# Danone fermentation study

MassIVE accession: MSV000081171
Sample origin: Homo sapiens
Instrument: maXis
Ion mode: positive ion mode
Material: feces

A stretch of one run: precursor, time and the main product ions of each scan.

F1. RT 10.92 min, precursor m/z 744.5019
[81.0311,0.036],
[87.0454,0.079],
[203.1284,0.037],
[229.1465,0.048],
[233.1786,0.032],
[724.8187,0.029],
[725.4947,0.446],
[725.8324,0.549],
[726.1640,0.283],
[726.4983,0.090],
[726.8208,0.041],
[729.6804,0.029],
[740.8738,0.033],
[741.5016,0.037],
[741.5567,0.032],
[742.5135,0.193],
[742.8492,0.237],
[744.5007,1.000]

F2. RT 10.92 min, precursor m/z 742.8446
[87.0415,0.315],
[116.0849,0.186],
[158.9636,0.140],
[200.1189,0.146],
[257.1628,0.156],
[258.1629,0.154],
[261.1712,0.197],
[557.4161,0.129],
[586.3901,0.129],
[621.4313,0.151],
[725.4969,0.418],
[725.8301,0.598],
[726.1627,0.224],
[739.0115,0.140],
[739.5058,0.146],
[739.5789,0.175],
[740.8569,0.159],
[742.8406,1.000]

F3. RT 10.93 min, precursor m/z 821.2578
[87.0439,0.256],
[157.1034,0.217],
[157.1246,0.254],
[409.2641,0.256],
[438.2914,0.279],
[447.2987,0.394],
[467.3072,0.211],
[467.8131,0.273],
[496.3278,0.296],
[621.4278,0.220],
[679.4607,0.259],
[725.8343,0.304],
[737.5125,0.265],
[744.4990,0.211],
[802.8878,0.293],
[818.5897,0.262],
[819.1672,0.223],
[821.2490,1.000]

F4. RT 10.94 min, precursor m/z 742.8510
[87.0446,0.539],
[117.0888,0.207],
[229.1416,0.222],
[230.1446,0.142],
[273.1669,0.175],
[285.8475,0.269],
[329.1923,0.157],
[341.2011,0.139],
[617.3872,0.172],
[690.4565,0.151],
[725.4937,1.000],
[725.8342,0.692],
[726.1581,0.237],
[735.4866,0.145],
[739.0144,0.160],
[739.5222,0.228],
[741.1810,0.272],
[742.8488,0.935]

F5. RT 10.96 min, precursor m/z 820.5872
[87.0438,0.169],
[117.0922,0.175],
[175.1309,0.193],
[389.2505,0.163],
[409.2699,0.169],
[438.2967,0.155],
[467.3102,0.204],
[496.8353,0.193],
[525.3515,0.202],
[554.3702,0.240],
[621.4095,0.153],
[725.8233,0.259],
[795.5412,0.198],
[817.2166,0.287],
[817.5491,0.218],
[817.6042,0.147],
[818.5419,0.196],
[820.5802,1.000]

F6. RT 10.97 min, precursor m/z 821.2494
[99.0798,0.235],
[117.0903,0.294],
[325.2153,0.150],
[409.2669,0.207],
[438.2843,0.211],
[447.2936,0.172],
[467.3089,0.292],
[467.8104,0.201],
[496.3251,0.213],
[554.8715,0.146],
[621.4055,0.213],
[679.4594,0.194],
[737.5079,0.314],
[795.5330,0.235],
[818.5628,0.269],
[819.2874,0.211],
[819.6036,0.146],
[821.2474,1.000]

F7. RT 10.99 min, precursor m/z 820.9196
[117.0902,0.402],
[175.1341,0.219],
[233.1762,0.191],
[273.1593,0.174],
[409.2685,0.402],
[438.2895,0.296],
[467.3057,0.320],
[525.3524,0.273],
[554.8743,0.252],
[563.3702,0.188],
[583.9058,0.181],
[679.4631,0.214],
[737.4955,0.228],
[738.5077,0.292],
[795.5606,0.235],
[796.5523,0.191],
[819.2626,0.367],
[820.9196,1.000]

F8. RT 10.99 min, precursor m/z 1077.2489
[186.1218,0.019],
[389.2427,0.013],
[563.3807,0.015],
[679.4507,0.026],
[737.4977,0.018],
[738.5153,0.013],
[795.5372,0.019],
[796.5667,0.023],
[853.5977,0.022],
[912.6230,0.014],
[969.6758,0.016],
[1074.1232,0.015],
[1074.2704,0.099],
[1074.7750,0.077],
[1075.0234,0.015],
[1075.2756,0.099],
[1075.3832,0.018],
[1077.2548,1.000]

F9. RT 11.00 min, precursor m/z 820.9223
[99.0804,0.290],
[157.1264,0.179],
[344.8970,0.237],
[389.2583,0.150],
[409.2707,0.248],
[438.2907,0.183],
[467.3055,0.222],
[467.8093,0.174],
[496.3387,0.168],
[505.3373,0.146],
[525.3478,0.163],
[526.3597,0.150],
[554.8790,0.237],
[612.9058,0.126],
[795.5500,0.187],
[815.2368,0.155],
[818.4503,0.131],
[820.9228,1.000]

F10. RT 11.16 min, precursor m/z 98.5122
[74.9542,0.026],
[77.9970,0.176],
[79.0191,0.039],
[80.9730,0.028],
[86.0080,0.137],
[86.9148,0.042],
[87.0043,1.000],
[87.0255,0.034],
[87.1199,0.030],
[88.0030,0.072],
[88.9536,0.038],
[89.9383,0.028],
[90.9390,0.036],
[90.9491,0.054],
[95.0137,0.118],
[96.0096,0.657],
[97.0101,0.232]

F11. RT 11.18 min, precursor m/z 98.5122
[77.9974,0.038],
[80.9741,0.026],
[86.0067,0.025],
[87.0046,0.917],
[88.0052,0.056],
[90.9483,0.089],
[95.0111,0.061],
[95.9365,0.023],
[96.0091,1.000],
[97.0107,0.161]

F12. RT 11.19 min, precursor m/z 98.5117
[78.0007,0.044],
[80.9742,0.024],
[87.0042,1.000],
[87.0974,0.034],
[90.9469,0.099],
[94.9966,0.030],
[96.0085,0.689],
[96.0381,0.032],
[97.0112,0.196]

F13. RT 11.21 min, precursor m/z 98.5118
[77.9981,0.030],
[86.0088,0.030],
[87.0040,0.992],
[88.0052,0.047],
[90.9485,0.046],
[96.0091,1.000],
[97.0104,0.122]

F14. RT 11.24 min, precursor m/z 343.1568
[105.0345,0.264],
[125.0961,0.034],
[163.0752,1.000],
[164.0794,0.131],
[229.8782,0.043],
[236.9404,0.037],
[245.0283,0.035],
[265.0169,0.031],
[284.8585,0.034],
[287.8672,0.037],
[295.8812,0.080],
[299.3709,0.036],
[304.3556,0.038],
[307.3343,0.035],
[314.3643,0.033],
[316.8485,0.037],
[318.8920,0.055],
[333.8765,0.043]

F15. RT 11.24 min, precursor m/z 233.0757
[105.0352,0.213],
[160.9885,0.083],
[170.9155,0.110],
[172.9559,0.100],
[186.9242,0.089],
[187.9212,0.130],
[188.9276,0.406],
[191.9485,0.085],
[193.9326,0.295],
[197.0132,0.106],
[200.9306,0.071],
[209.0627,0.089],
[210.9323,0.161],
[211.9386,0.590],
[215.0255,0.134],
[226.8935,0.069],
[229.9523,0.075],
[233.0771,1.000]

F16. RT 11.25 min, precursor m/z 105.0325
[95.0469,0.054],
[97.0095,0.168],
[98.0103,0.059],
[105.0341,1.000]

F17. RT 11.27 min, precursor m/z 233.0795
[105.0338,0.258],
[149.9429,0.117],
[152.9098,0.079],
[167.9454,0.079],
[170.9135,0.273],
[187.9258,0.082],
[188.9261,0.249],
[191.9506,0.085],
[193.9301,0.199],
[195.0838,0.100],
[197.0791,0.094],
[203.0664,0.073],
[203.9599,0.073],
[206.9376,0.147],
[211.9399,0.912],
[215.0294,0.141],
[229.9294,0.129],
[233.0766,1.000]

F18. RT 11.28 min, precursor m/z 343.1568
[105.0342,0.181],
[149.0621,0.038],
[163.0752,1.000],
[164.0781,0.115],
[193.9411,0.029],
[198.8595,0.030],
[237.8675,0.028],
[281.9013,0.028],
[283.1271,0.037],
[287.0162,0.027],
[294.8591,0.032],
[295.8572,0.032],
[295.8926,0.029],
[300.8428,0.032],
[303.3592,0.029],
[306.8704,0.037],
[318.8906,0.032],
[330.9114,0.033]

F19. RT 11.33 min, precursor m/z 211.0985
[95.0467,0.045],
[105.0149,0.079],
[105.0336,0.491],
[106.0349,0.034],
[123.0430,0.043],
[148.9522,0.067],
[149.0598,1.000],
[150.0632,0.074],
[151.1158,0.036],
[153.0937,0.053],
[187.9140,0.036],
[188.9249,0.110],
[190.0001,0.051],
[192.1077,0.043],
[193.9340,0.118],
[197.9214,0.038],
[206.9300,0.051],
[208.9227,0.048]

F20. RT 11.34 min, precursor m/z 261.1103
[84.9612,0.063],
[136.9386,0.063],
[148.9857,0.063],
[153.9253,0.061],
[160.9449,0.085],
[172.9432,0.061],
[178.9912,0.044],
[193.9334,0.070],
[201.9285,0.053],
[215.0320,0.056],
[233.2874,0.104],
[236.9414,0.083],
[236.9865,0.053],
[238.9216,0.126],
[243.1295,0.044],
[256.9453,0.189],
[259.1703,0.046],
[261.1074,1.000]

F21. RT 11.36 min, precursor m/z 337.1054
[98.9828,0.046],
[141.9496,0.014],
[216.8803,0.016],
[221.8817,0.013],
[234.8395,0.013],
[242.8682,0.016],
[249.8886,0.015],
[250.8787,0.018],
[268.8922,0.013],
[278.8615,0.013],
[283.8674,0.015],
[285.8952,0.030],
[294.8321,0.013],
[298.8576,0.014],
[307.3615,0.019],
[312.8356,0.055],
[330.8461,0.122],
[337.1049,1.000]

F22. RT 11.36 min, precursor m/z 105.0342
[77.0388,0.169],
[95.0510,0.138],
[105.0362,1.000]

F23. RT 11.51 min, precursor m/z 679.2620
[243.0920,0.065],
[258.0124,0.065],
[326.9390,0.079],
[333.1554,0.086],
[337.1027,0.558],
[338.1035,0.196],
[365.1371,1.000],
[366.1393,0.283],
[367.1442,0.089],
[423.7925,0.065],
[511.8188,0.110],
[528.9334,0.063],
[532.8910,0.060],
[534.8513,0.086],
[606.6612,0.068],
[615.3214,0.063],
[638.1158,0.068],
[650.8242,0.073]

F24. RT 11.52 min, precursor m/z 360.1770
[105.0340,0.274],
[106.0370,0.071],
[162.9628,0.039],
[163.0750,1.000],
[164.0764,0.122],
[252.7700,0.074],
[267.8832,0.054],
[278.8538,0.058],
[285.8976,0.054],
[301.0987,0.047],
[311.8308,0.041],
[314.8752,0.162],
[327.3614,0.041],
[332.8806,0.034],
[337.8961,0.052],
[343.1561,0.032],
[353.8639,0.041],
[355.8130,0.051]

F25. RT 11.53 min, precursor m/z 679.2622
[101.9298,0.067],
[149.0609,0.048],
[306.8542,0.055],
[337.1056,0.469],
[338.0106,0.048],
[338.1064,0.105],
[365.1353,1.000],
[366.1424,0.122],
[367.1486,0.086],
[368.7599,0.048],
[368.8069,0.071],
[452.7278,0.048],
[542.7206,0.046],
[578.5544,0.059],
[639.7555,0.057],
[643.2601,0.052],
[652.5818,0.065],
[653.0137,0.073]

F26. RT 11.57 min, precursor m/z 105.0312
[77.0346,0.169],
[95.0501,0.140],
[105.0331,1.000]

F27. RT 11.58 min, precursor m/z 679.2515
[115.0374,0.068],
[149.0603,0.116],
[337.1054,0.782],
[338.1079,0.094],
[365.0807,0.092],
[365.1352,1.000],
[366.1374,0.240],
[366.1751,0.066],
[367.1382,0.182],
[410.8672,0.062],
[418.9818,0.052],
[479.8827,0.060],
[498.7671,0.064],
[592.8232,0.052],
[601.0915,0.072],
[612.5731,0.064],
[627.9287,0.088],
[638.3444,0.078]

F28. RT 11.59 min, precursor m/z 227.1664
[99.0424,0.076],
[105.0331,0.579],
[106.0401,0.137],
[114.9742,0.132],
[127.9749,0.082],
[140.9993,0.082],
[149.0172,0.076],
[149.0592,1.000],
[150.9843,0.102],
[153.0928,0.123],
[163.9399,0.079],
[167.0633,0.099],
[181.9503,0.181],
[195.9171,0.135],
[197.0063,0.076],
[204.9652,0.146],
[211.0968,0.290],
[212.9868,0.120]

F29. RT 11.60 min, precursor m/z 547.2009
[105.0344,0.033],
[151.9778,0.044],
[185.9539,0.038],
[233.0754,0.155],
[234.0838,0.052],
[336.1461,0.034],
[336.9711,0.042],
[337.1048,1.000],
[338.1097,0.274],
[365.1353,0.064],
[427.2369,0.048],
[435.9766,0.064],
[443.7826,0.037],
[447.2601,0.034],
[470.9783,0.039],
[496.8250,0.035],
[504.7606,0.044],
[526.9921,0.126]

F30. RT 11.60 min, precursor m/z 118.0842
[94.9459,0.045],
[118.0859,1.000]

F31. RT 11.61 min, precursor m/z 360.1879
[105.0324,0.205],
[106.0361,0.039],
[124.0512,0.044],
[154.9433,0.033],
[163.0743,1.000],
[164.0771,0.106],
[165.1968,0.032],
[166.9952,0.027],
[234.9072,0.029],
[237.9461,0.030],
[243.1945,0.028],
[257.9008,0.029],
[262.8977,0.063],
[270.9294,0.038],
[278.8441,0.046],
[280.0739,0.032],
[295.8788,0.049],
[314.8690,0.069]

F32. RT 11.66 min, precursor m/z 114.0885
[74.9395,0.048],
[90.9474,1.000],
[91.9484,0.117],
[96.0065,0.079],
[96.0763,0.044],
[100.9401,0.040],
[102.9547,0.040],
[108.9589,0.188],
[109.9594,0.046],
[114.0911,0.414]

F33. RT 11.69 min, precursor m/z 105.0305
[77.0374,0.152],
[94.0571,0.059],
[95.0477,0.188],
[96.0498,0.039],
[105.0328,1.000]

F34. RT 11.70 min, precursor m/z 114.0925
[90.9473,0.678],
[100.9432,0.109],
[108.9601,0.203],
[112.0293,0.074],
[114.0911,1.000]

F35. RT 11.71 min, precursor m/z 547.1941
[105.0320,0.053],
[141.0891,0.030],
[149.0626,0.033],
[233.0768,0.205],
[234.0756,0.028],
[248.9253,0.031],
[283.0303,0.041],
[337.0486,0.055],
[337.1050,1.000],
[338.1079,0.193],
[373.0804,0.028],
[436.2694,0.029],
[469.0606,0.031],
[493.5750,0.036],
[506.0545,0.028],
[512.1597,0.045],
[526.9848,0.051],
[527.5968,0.028]

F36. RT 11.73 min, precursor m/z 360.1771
[105.0329,0.222],
[163.0745,1.000],
[164.0766,0.125],
[183.0928,0.050],
[209.1487,0.059],
[213.8503,0.040],
[216.9003,0.046],
[240.8864,0.048],
[261.1058,0.050],
[261.9655,0.048],
[285.8902,0.075],
[295.8643,0.056],
[313.2053,0.055],
[314.8827,0.061],
[319.1695,0.040],
[327.9003,0.040],
[329.1581,0.049],
[348.3365,0.048]

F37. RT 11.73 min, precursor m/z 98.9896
[80.9711,0.185],
[86.9836,0.296],
[87.0042,1.000],
[88.0069,0.213],
[92.9496,0.269],
[96.0081,0.954]

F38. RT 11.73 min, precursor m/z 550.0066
[133.9697,0.058],
[229.0502,0.053],
[233.0768,0.317],
[234.0846,0.092],
[273.0118,0.053],
[294.9877,0.051],
[315.0045,0.053],
[337.0131,0.104],
[337.0657,0.227],
[337.1053,1.000],
[338.1125,0.262],
[339.1147,0.094],
[404.1017,0.060],
[430.7580,0.066],
[441.9680,0.055],
[451.0423,0.078],
[502.7629,0.056],
[526.9966,0.102]

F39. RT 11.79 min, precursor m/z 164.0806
[105.0328,1.000],
[121.9702,0.068],
[131.0710,0.054],
[154.9445,0.079],
[160.0713,0.073],
[164.0801,0.186]

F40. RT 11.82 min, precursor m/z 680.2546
[105.0337,0.039],
[143.1056,0.050],
[163.0809,0.039],
[164.0746,0.046],
[255.0108,0.036],
[255.8586,0.037],
[337.1026,0.664],
[338.1126,0.043],
[338.7882,0.040],
[365.1373,1.000],
[366.1393,0.162],
[368.7768,0.036],
[450.4363,0.036],
[454.8115,0.059],
[548.8439,0.049],
[555.6673,0.036],
[619.4495,0.050],
[626.2195,0.046]

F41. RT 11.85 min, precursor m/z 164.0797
[105.0335,1.000],
[109.0989,0.056],
[119.9692,0.053],
[139.9825,0.056],
[151.0349,0.088],
[164.0784,0.242]

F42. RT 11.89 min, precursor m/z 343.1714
[105.0023,0.022],
[105.0326,0.158],
[106.0377,0.085],
[150.0635,0.046],
[163.0751,1.000],
[164.0781,0.120],
[286.8375,0.023],
[326.0558,0.033]

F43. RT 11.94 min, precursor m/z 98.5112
[80.9733,0.149],
[87.0048,0.669],
[95.9805,0.277],
[96.0086,1.000],
[97.0100,0.351]

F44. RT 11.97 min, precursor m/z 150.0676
[95.0509,0.081],
[105.0341,1.000],
[106.0352,0.125],
[108.9616,0.055],
[122.0244,0.094],
[126.9663,0.055],
[133.0653,0.065]

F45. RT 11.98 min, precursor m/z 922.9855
[245.9373,0.129],
[247.9324,0.420],
[250.9121,0.110],
[319.9358,0.126],
[321.9296,0.270],
[342.9300,0.099],
[431.9469,0.098],
[433.9431,0.105],
[453.9522,0.160],
[545.9567,0.147],
[563.9641,0.111],
[565.9608,0.454],
[655.9744,0.106],
[657.9672,0.135],
[677.9744,0.761],
[678.9744,0.128],
[789.9815,1.000],
[790.9847,0.177]

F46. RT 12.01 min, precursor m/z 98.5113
[87.0042,0.231],
[96.0084,1.000]

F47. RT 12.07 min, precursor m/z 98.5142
[80.9747,0.091],
[87.0032,0.663],
[96.0090,1.000]

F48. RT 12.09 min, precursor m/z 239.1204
[77.0605,0.083],
[99.0838,0.140],
[105.0324,0.513],
[109.0632,0.093],
[148.9866,0.077],
[163.0443,0.093],
[163.0759,1.000],
[185.9553,0.077],
[188.9254,0.490],
[191.9360,0.077],
[193.8704,0.097],
[194.9704,0.110],
[204.9144,0.097],
[206.9363,0.183],
[211.9426,0.223],
[216.9156,0.087],
[216.9713,0.093],
[239.1208,0.077]

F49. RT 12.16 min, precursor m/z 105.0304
[77.0386,0.134],
[86.1009,0.090],
[95.0450,0.222],
[105.0331,1.000]

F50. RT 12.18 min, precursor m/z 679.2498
[149.0541,0.039],
[165.0553,0.045],
[189.0838,0.055],
[337.1041,0.630],
[337.1740,0.048],
[338.1053,0.046],
[339.1111,0.144],
[365.1353,1.000],
[366.1443,0.127],
[367.1327,0.045],
[485.0882,0.045],
[489.8683,0.040],
[536.4039,0.046],
[543.6707,0.043],
[550.9755,0.040],
[551.0854,0.037],
[581.1679,0.051],
[612.7159,0.042]

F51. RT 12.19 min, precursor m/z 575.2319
[149.0581,0.087],
[261.1063,0.558],
[265.1279,0.082],
[334.1010,0.085],
[337.1029,1.000],
[338.0670,0.090],
[338.1066,0.434],
[365.1407,0.769],
[366.1427,0.251],
[411.1898,0.082],
[426.9213,0.082],
[441.9637,0.085],
[468.8070,0.070],
[499.8903,0.085],
[524.9147,0.076],
[531.2955,0.070],
[544.8719,0.127],
[564.7021,0.073]

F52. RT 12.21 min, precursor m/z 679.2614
[79.0538,0.043],
[211.0545,0.039],
[334.0153,0.035],
[337.1066,0.470],
[338.1092,0.091],
[365.1385,1.000],
[366.1402,0.245],
[368.0049,0.039],
[381.8080,0.036],
[433.3006,0.044],
[482.8652,0.042],
[537.1738,0.044],
[553.3209,0.039],
[557.2607,0.035],
[563.9613,0.035],
[566.9385,0.034],
[611.4596,0.036],
[643.1829,0.036]

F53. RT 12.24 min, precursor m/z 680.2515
[141.0552,0.046],
[141.0899,0.043],
[149.0615,0.082],
[220.9816,0.043],
[337.0540,0.034],
[337.1067,0.443],
[338.1039,0.159],
[365.1361,1.000],
[366.1345,0.295],
[367.1255,0.071],
[368.8792,0.040],
[369.1909,0.044],
[393.7468,0.035],
[426.8001,0.034],
[489.2844,0.044],
[553.8225,0.046],
[614.2570,0.058],
[637.0859,0.040]

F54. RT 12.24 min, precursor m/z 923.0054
[247.9352,0.125],
[250.9122,0.049],
[259.9335,0.051],
[319.9307,0.098],
[321.9279,0.177],
[341.9357,0.059],
[433.9444,0.074],
[453.9542,0.094],
[454.9253,0.048],
[545.9558,0.072],
[565.9644,0.278],
[657.9693,0.077],
[675.9679,0.060],
[677.9754,0.326],
[678.9796,0.072],
[789.9861,0.529],
[790.9936,0.095],
[923.0123,1.000]

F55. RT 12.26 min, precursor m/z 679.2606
[182.1255,0.026],
[233.0863,0.032],
[336.9045,0.028],
[337.1033,0.336],
[338.0896,0.033],
[365.0335,0.035],
[365.1364,1.000],
[366.1397,0.230],
[370.8734,0.026],
[406.9693,0.040],
[466.4318,0.029],
[494.6535,0.034],
[505.1579,0.042],
[505.9541,0.031],
[517.3077,0.033],
[530.7783,0.031],
[547.5559,0.038],
[570.1670,0.043]

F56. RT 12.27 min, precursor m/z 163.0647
[84.9601,0.062],
[101.0855,0.054],
[105.0347,1.000],
[108.9511,0.119],
[117.9865,0.082],
[142.9762,0.054],
[158.0137,0.062],
[159.9700,0.051]

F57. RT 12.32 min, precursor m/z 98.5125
[80.9727,0.230],
[84.9484,0.207],
[87.0033,1.000],
[88.0002,0.299],
[96.0073,0.771]

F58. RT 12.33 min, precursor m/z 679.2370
[163.0757,0.059],
[337.0374,0.038],
[337.1053,0.846],
[338.0722,0.032],
[338.1103,0.135],
[342.9174,0.048],
[365.1364,1.000],
[366.1408,0.142],
[367.1369,0.053],
[368.1438,0.034],
[370.7228,0.044],
[415.0123,0.051],
[427.8920,0.039],
[434.2721,0.035],
[479.0848,0.032],
[535.8869,0.035],
[605.6523,0.051],
[605.8713,0.045]

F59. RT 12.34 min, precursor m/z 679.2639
[149.0624,0.072],
[230.9544,0.023],
[245.0407,0.027],
[335.3550,0.031],
[337.1050,0.593],
[338.1092,0.095],
[339.1157,0.045],
[350.4083,0.036],
[365.1367,1.000],
[366.1413,0.228],
[367.1460,0.043],
[485.9532,0.024],
[494.0541,0.025],
[504.9312,0.025],
[534.8893,0.025],
[573.2511,0.026],
[592.8773,0.024],
[611.5364,0.024]

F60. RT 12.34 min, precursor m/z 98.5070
[87.0040,0.994],
[96.0091,1.000]
